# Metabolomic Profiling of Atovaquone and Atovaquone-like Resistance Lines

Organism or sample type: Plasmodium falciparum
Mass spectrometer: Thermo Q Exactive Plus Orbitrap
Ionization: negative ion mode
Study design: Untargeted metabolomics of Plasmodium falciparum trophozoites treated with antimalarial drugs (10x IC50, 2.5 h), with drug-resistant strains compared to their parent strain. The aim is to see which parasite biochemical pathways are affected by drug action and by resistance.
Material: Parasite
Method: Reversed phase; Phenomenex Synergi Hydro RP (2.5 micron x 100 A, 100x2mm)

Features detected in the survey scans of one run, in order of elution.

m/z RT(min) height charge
147.047 8.33 6.3e4 -
233.979 8.33 5.9e4 -
196.994 8.36 5.6e4 -
141.034 8.38 1.0e5 -
141.029 8.38 6.1e4 -
141.033 8.41 9.9e4 -
165.041 8.46 8.3e4 -
219.087 8.47 2.1e5 -
141.033 8.47 9.3e4 -
121.944 8.47 6.5e4 -
225.994 8.48 8.6e4 -
141.005 8.48 6.6e4 -
129.019 8.49 1.4e5 -
188.017 8.50 2.2e5 -
119.947 8.50 1.9e5 -
171.986 8.50 1.0e5 -
219.977 8.50 8.5e4 -
186.038 8.50 6.6e4 -
129.976 8.50 6.5e4 -
141.005 8.52 6.6e4 -
144.967 8.56 1.5e5 -
141.029 8.56 5.6e4 -
196.995 8.60 7.6e4 -
213.052 8.64 7.3e4 -
195.098 8.66 9.9e4 -
199.022 8.67 1.6e5 -
140.987 8.67 9.3e4 -
141.034 8.68 1.0e5 -
244.998 8.68 5.5e4 -
154.996 8.69 1.2e5 -
197.043 8.69 1.2e5 -
186.150 8.70 5.1e4 -
110.976 8.71 1.8e5 -
213.038 8.72 1.3e5 -
248.150 8.72 6.1e4 -
251.015 8.73 1.1e5 -
214.969 8.74 3.1e5 -
141.000 8.74 9.9e4 -
141.034 8.74 7.8e4 -
156.998 8.74 4.9e4 -
141.028 8.77 8.5e4 -
103.004 8.83 9.3e4 -
185.007 8.83 7.9e4 -
270.059 8.85 5.3e4 -
143.032 8.88 1.5e5 -
141.034 8.88 8.3e4 -
141.034 8.92 9.6e4 -
233.978 8.95 4.6e4 -
141.000 8.99 1.0e5 -
205.072 9.00 6.6e4 -
204.124 9.01 2.6e5 1
244.046 9.02 5.9e4 -
207.025 9.05 8.0e4 -
173.937 9.05 7.2e4 -
200.904 9.05 5.4e4 -
185.155 9.06 6.1e4 -
262.166 9.08 7.3e4 -
141.033 9.10 9.4e4 -
141.005 9.11 7.4e4 -
196.109 9.11 5.4e4 -
129.976 9.11 4.8e4 -
141.000 9.18 9.2e4 -
141.004 9.20 5.2e4 -
156.965 9.22 5.1e4 -
169.017 9.23 6.7e4 -
129.017 9.23 6.3e4 -
146.966 9.25 2.5e5 -
157.048 9.25 9.6e4 -
141.028 9.25 8.0e4 -
158.127 9.25 6.2e4 -
141.038 9.26 4.6e4 -
141.034 9.27 8.9e4 -
172.958 9.30 6.6e4 -
141.035 9.31 7.8e4 -
102.020 9.33 1.6e5 -
141.000 9.33 9.7e4 -
140.072 9.34 5.2e4 -
200.903 9.34 4.8e4 -
211.020 9.38 9.8e4 -
176.984 9.38 9.5e4 -
164.986 9.38 7.0e4 -
133.051 9.38 6.5e4 -
248.997 9.38 5.8e4 -
141.000 9.39 1.2e5 -
152.986 9.39 5.3e4 -
119.035 9.40 1.8e5 -
105.017 9.40 5.7e4 -
100.040 9.41 2.4e5 -
156.001 9.41 8.5e4 -
99.006 9.42 2.9e5 -
85.029 9.42 2.5e5 -
138.988 9.42 4.9e4 -
174.992 9.44 2.4e5 -
109.029 9.44 1.9e5 -
166.994 9.44 1.2e5 -
217.108 9.44 1.1e5 -
147.066 9.44 5.8e4 -
233.979 9.44 5.3e4 -
197.043 9.45 1.0e5 -
108.996 9.45 5.0e4 -
